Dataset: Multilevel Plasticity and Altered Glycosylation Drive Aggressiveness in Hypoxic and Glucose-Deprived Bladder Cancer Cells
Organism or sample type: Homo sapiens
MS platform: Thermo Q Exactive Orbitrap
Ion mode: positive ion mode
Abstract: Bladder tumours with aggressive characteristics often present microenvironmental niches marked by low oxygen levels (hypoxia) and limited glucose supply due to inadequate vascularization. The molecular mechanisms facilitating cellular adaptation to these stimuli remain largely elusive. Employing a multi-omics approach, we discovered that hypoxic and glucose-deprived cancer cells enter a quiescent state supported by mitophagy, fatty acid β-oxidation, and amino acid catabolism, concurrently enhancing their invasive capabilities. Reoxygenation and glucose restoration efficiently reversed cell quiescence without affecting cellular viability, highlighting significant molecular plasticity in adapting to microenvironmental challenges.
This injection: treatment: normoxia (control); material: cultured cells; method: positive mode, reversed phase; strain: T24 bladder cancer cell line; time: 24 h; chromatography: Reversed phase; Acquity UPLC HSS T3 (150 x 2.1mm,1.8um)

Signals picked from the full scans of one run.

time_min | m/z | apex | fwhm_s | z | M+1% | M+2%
3.16 | 221.060 | 1.1e5 | 5 | - | - | -
3.16 | 344.037 | 8.7e4 | 5 | - | - | -
3.16 | 245.948 | 8.6e4 | 178 | - | - | -
3.16 | 288.906 | 6.0e4 | 8 | - | - | -
3.16 | 197.154 | 5.9e4 | 27 | - | - | -
3.16 | 163.991 | 5.4e4 | 15 | - | - | -
3.16 | 129.053 | 5.0e4 | 14 | - | - | -
3.18 | 137.021 | 1.9e5 | 483 | - | - | -
3.18 | 155.060 | 1.4e5 | 5 | - | - | -
3.18 | 113.997 | 1.3e5 | 33 | - | - | -
3.18 | 190.159 | 8.7e4 | 77 | - | - | -
3.18 | 143.045 | 8.2e4 | 18 | - | - | -
3.18 | 202.102 | 5.3e4 | 18 | - | - | -
3.20 | 251.164 | 1.7e5 | 11 | - | - | -
3.22 | 197.117 | 2.2e5 | 8 | - | - | -
3.22 | 186.185 | 7.8e4 | 6 | - | - | -
3.25 | 163.133 | 3.0e5 | 10 | - | - | -
3.25 | 158.190 | 1.8e5 | 6 | - | - | -
3.25 | 139.020 | 9.7e4 | 432 | - | - | -
3.25 | 143.033 | 7.8e4 | 83 | - | - | -
3.25 | 129.127 | 6.3e4 | 85 | - | - | -
3.27 | 331.204 | 3.3e5 | 5 | - | - | -
3.27 | 185.115 | 1.1e5 | 8 | - | - | -
3.27 | 136.038 | 9.9e4 | 22 | - | - | -
3.27 | 113.977 | 9.8e4 | 20 | - | - | -
3.27 | 107.071 | 7.6e4 | 19 | - | - | -
3.27 | 270.217 | 7.2e4 | 5 | - | - | -
3.29 | 217.047 | 7.3e4 | 17 | - | - | -
3.29 | 141.127 | 7.2e4 | 17 | - | - | -
3.29 | 109.011 | 7.1e4 | 107 | - | - | -
3.29 | 168.124 | 6.1e4 | 43 | - | - | -
3.29 | 179.072 | 5.9e4 | 17 | - | - | -
3.31 | 183.138 | 6.6e4 | 31 | - | - | -
3.31 | 123.092 | 5.9e4 | 10 | - | - | -
3.33 | 216.159 | 1.7e5 | 6 | - | - | -
3.33 | 149.953 | 6.9e4 | 47 | - | - | -
3.35 | 162.070 | 1.6e5 | 188 | - | - | -
3.35 | 194.966 | 1.4e5 | 157 | - | - | -
3.35 | 170.154 | 8.0e4 | 6 | - | - | -
3.35 | 91.025 | 6.5e4 | 11 | - | - | -
3.35 | 130.043 | 6.2e4 | 89 | - | - | -
3.35 | 186.149 | 6.0e4 | 6 | - | - | -
3.35 | 115.968 | 5.2e4 | 18 | - | - | -
3.37 | 136.030 | 2.5e5 | 15 | - | - | -
3.37 | 155.001 | 1.6e5 | 14 | - | - | -
3.37 | 178.123 | 1.6e5 | 524 | - | - | -
3.37 | 113.996 | 1.6e5 | 60 | - | - | -
3.37 | 248.164 | 1.2e5 | 6 | - | - | -
3.37 | 110.026 | 9.5e4 | 27 | - | - | -
3.37 | 125.994 | 8.7e4 | 29 | - | - | -
3.37 | 225.148 | 8.5e4 | 9 | - | - | -
3.37 | 98.516 | 8.1e4 | 68 | - | - | -
3.37 | 445.120 | 7.0e4 | 23 | - | - | -
3.37 | 141.968 | 6.8e4 | 8 | - | - | -
3.37 | 87.005 | 6.5e4 | 10 | - | - | -
3.37 | 84.086 | 6.5e4 | 13 | - | - | -
3.39 | 309.227 | 1.2e5 | 6 | - | - | -
3.39 | 143.045 | 7.7e4 | 15 | - | - | -
3.39 | 180.027 | 7.4e4 | 31 | - | - | -
3.39 | 108.001 | 7.4e4 | 32 | - | - | -
3.39 | 289.927 | 7.1e4 | 27 | - | - | -
3.39 | 109.076 | 6.9e4 | 29 | - | - | -
3.39 | 156.138 | 6.8e4 | 17 | - | - | -
3.42 | 113.966 | 3.4e5 | 5 | - | - | -
3.42 | 207.159 | 3.1e5 | 6 | - | - | -
3.42 | 136.014 | 2.8e5 | 13 | - | - | -
3.42 | 113.958 | 2.5e5 | 8 | - | - | -
3.42 | 111.985 | 2.5e5 | 313 | - | - | -
3.42 | 154.982 | 1.8e5 | 24 | - | - | -
3.42 | 143.030 | 1.2e5 | 32 | - | - | -
3.42 | 125.978 | 1.1e5 | 32 | - | - | -
3.42 | 98.507 | 8.7e4 | 32 | - | - | -
3.42 | 182.971 | 8.6e4 | 32 | - | - | -
3.42 | 151.096 | 8.4e4 | 28 | - | - | -
3.42 | 258.065 | 7.8e4 | 52 | - | - | -
3.42 | 141.952 | 6.4e4 | 15 | - | - | -
3.42 | 199.180 | 6.2e4 | 27 | - | - | -
3.44 | 259.016 | 2.3e5 | 8 | - | - | -
3.44 | 197.001 | 2.1e5 | 285 | - | - | -
3.44 | 217.990 | 1.3e5 | 11 | - | - | -
3.44 | 243.044 | 1.2e5 | 6 | - | - | -
3.44 | 241.068 | 1.2e5 | 41 | - | - | -
3.44 | 108.045 | 8.7e4 | 280 | - | - | -
3.44 | 202.017 | 7.9e4 | 15 | - | - | -
3.44 | 190.123 | 6.8e4 | 15 | - | - | -
3.44 | 159.117 | 5.8e4 | 13 | - | - | -
3.44 | 98.486 | 5.7e4 | 34 | - | - | -
3.44 | 206.117 | 5.7e4 | 14 | - | - | -
3.44 | 202.102 | 5.4e4 | 11 | - | - | -
3.44 | 90.531 | 5.3e4 | 8 | - | - | -
3.46 | 182.999 | 8.2e4 | 29 | - | - | -
3.46 | 178.946 | 7.8e4 | 38 | - | - | -
3.46 | 109.990 | 7.7e4 | 36 | - | - | -
3.46 | 537.165 | 7.3e4 | 47 | - | - | -
3.46 | 148.475 | 6.6e4 | 11 | - | - | -
3.46 | 102.040 | 6.2e4 | 9 | - | - | -
3.46 | 182.919 | 5.9e4 | 33 | - | - | -
3.46 | 111.541 | 5.0e4 | 9 | - | - | -
3.48 | 113.970 | 2.6e5 | 28 | - | - | -
3.48 | 154.978 | 1.5e5 | 39 | - | - | -
3.48 | 125.949 | 6.3e4 | 34 | - | - | -
3.50 | 259.894 | 3.0e5 | 206 | - | - | -
3.50 | 113.957 | 2.1e5 | 23 | - | - | -
3.50 | 110.014 | 1.0e5 | 46 | - | - | -
3.50 | 80.025 | 6.7e4 | 28 | - | - | -
3.50 | 213.983 | 5.8e4 | 32 | - | - | -
3.50 | 141.949 | 5.7e4 | 8 | - | - | -
3.52 | 90.009 | 2.8e5 | 13 | - | - | -
3.52 | 289.027 | 2.5e5 | 9 | - | - | -
3.52 | 273.054 | 1.4e5 | 6 | - | - | -
3.52 | 154.984 | 1.3e5 | 60 | - | - | -
3.52 | 236.049 | 1.3e5 | 5 | - | - | -
3.52 | 248.000 | 1.2e5 | 5 | - | - | -
3.52 | 298.925 | 7.0e4 | 42 | - | - | -
3.52 | 225.109 | 6.1e4 | 9 | - | - | -
3.52 | 160.987 | 5.7e4 | 22 | - | - | -
3.52 | 347.867 | 5.3e4 | 15 | - | - | -
3.54 | 230.890 | 3.4e5 | 234 | - | - | -
3.54 | 198.004 | 2.6e5 | 6 | - | - | -
3.54 | 125.964 | 1.6e5 | 290 | - | - | -
3.54 | 155.001 | 1.4e5 | 25 | - | - | -
3.54 | 153.054 | 9.5e4 | 37 | - | - | -
3.54 | 103.017 | 8.9e4 | 194 | - | - | -
3.56 | 342.227 | 2.3e5 | 5 | - | - | -
3.56 | 135.044 | 1.7e5 | 214 | - | - | -
3.56 | 169.086 | 1.2e5 | 20 | - | - | -
3.56 | 172.133 | 7.4e4 | 10 | - | - | -
3.56 | 219.972 | 7.2e4 | 101 | - | - | -
3.56 | 302.914 | 6.8e4 | 24 | - | - | -
3.59 | 143.085 | 8.4e4 | 48 | - | - | -
3.59 | 179.072 | 7.2e4 | 31 | - | - | -
3.59 | 209.154 | 6.4e4 | 27 | - | - | -
3.59 | 141.953 | 6.0e4 | 14 | - | - | -
3.59 | 128.514 | 5.8e4 | 20 | - | - | -
3.61 | 179.064 | 2.4e5 | 80 | - | - | -
3.61 | 136.012 | 2.1e5 | 31 | - | - | -
3.61 | 181.086 | 2.1e5 | 8 | - | - | -
3.61 | 149.060 | 1.8e5 | 10 | - | - | -
3.61 | 233.078 | 9.8e4 | 5 | - | - | -
3.61 | 105.034 | 8.6e4 | 130 | - | - | -
3.61 | 143.045 | 8.1e4 | 8 | - | - | -
3.61 | 109.076 | 7.4e4 | 25 | - | - | -
3.61 | 172.018 | 6.4e4 | 15 | - | - | -
3.61 | 136.084 | 5.8e4 | 5 | - | - | -
3.63 | 136.016 | 2.1e5 | 62 | - | - | -
3.63 | 159.033 | 1.0e5 | 5 | - | - | -
3.63 | 151.047 | 9.1e4 | 6 | - | - | -
3.63 | 143.034 | 8.6e4 | 78 | - | - | -
3.63 | 182.976 | 7.5e4 | 48 | - | - | -
3.63 | 204.000 | 6.9e4 | 22 | - | - | -
3.63 | 177.091 | 6.7e4 | 31 | - | - | -
3.65 | 136.031 | 2.2e5 | 14 | - | - | -
3.65 | 244.227 | 1.4e5 | 6 | - | - | -
3.65 | 218.951 | 8.4e4 | 186 | - | - | -
3.65 | 98.518 | 7.1e4 | 13 | - | - | -
3.67 | 162.949 | 8.8e4 | 119 | - | - | -
3.67 | 125.981 | 7.7e4 | 47 | - | - | -
3.67 | 110.016 | 6.7e4 | 44 | - | - | -
3.67 | 127.954 | 6.6e4 | 108 | - | - | -
3.67 | 154.123 | 6.3e4 | 20 | - | - | -
3.67 | 216.196 | 5.5e4 | 10 | - | - | -
3.67 | 164.126 | 5.4e4 | 13 | - | - | -
3.69 | 129.959 | 3.0e5 | 273 | - | - | -
3.69 | 135.980 | 1.6e5 | 18 | - | - | -
3.69 | 258.065 | 7.9e4 | 287 | - | - | -
3.69 | 140.488 | 7.0e4 | 27 | - | - | -
3.71 | 90.009 | 2.6e5 | 11 | - | - | -
3.71 | 100.015 | 8.5e4 | 24 | - | - | -
3.71 | 113.951 | 8.0e4 | 11 | - | - | -
3.71 | 105.492 | 6.3e4 | 23 | - | - | -
3.73 | 174.092 | 1.6e5 | 420 | - | - | -
3.73 | 77.999 | 1.3e5 | 267 | - | - | -
3.73 | 154.983 | 1.2e5 | 13 | - | - | -
3.73 | 190.123 | 8.5e4 | 15 | - | - | -
3.73 | 131.086 | 6.6e4 | 46 | - | - | -
3.73 | 101.985 | 6.2e4 | 23 | - | - | -
3.73 | 138.063 | 5.5e4 | 50 | - | - | -
3.73 | 149.030 | 5.5e4 | 20 | - | - | -
3.75 | 143.035 | 6.1e4 | 15 | - | - | -
3.75 | 156.994 | 4.6e4 | 9 | - | - | -
3.78 | 203.976 | 3.2e5 | 187 | - | - | -
3.78 | 181.170 | 1.6e5 | 6 | - | - | -
3.78 | 124.112 | 1.3e5 | 5 | - | - | -
3.78 | 221.017 | 1.2e5 | 180 | - | - | -
3.78 | 132.537 | 1.2e5 | 138 | - | - | -
3.78 | 268.063 | 1.2e5 | 13 | - | - | -
3.78 | 285.894 | 1.1e5 | 204 | - | - | -
3.78 | 178.159 | 9.0e4 | 8 | - | - | -
3.78 | 143.045 | 8.0e4 | 15 | - | - | -
3.78 | 157.974 | 5.9e4 | 15 | - | - | -
3.80 | 199.130 | 2.9e5 | 6 | - | - | -
3.80 | 325.920 | 1.1e5 | 172 | - | - | -
3.80 | 185.117 | 6.5e4 | 18 | - | - | -
3.80 | 229.893 | 6.3e4 | 11 | - | - | -
3.80 | 141.127 | 5.5e4 | 11 | - | - | -
3.80 | 215.125 | 5.3e4 | 20 | - | - | -
3.82 | 177.149 | 2.3e5 | 8 | - | - | -
3.82 | 136.064 | 1.6e5 | 24 | - | - | -
3.82 | 101.097 | 1.1e5 | 8 | - | - | -
3.82 | 120.528 | 6.8e4 | 27 | - | - | -
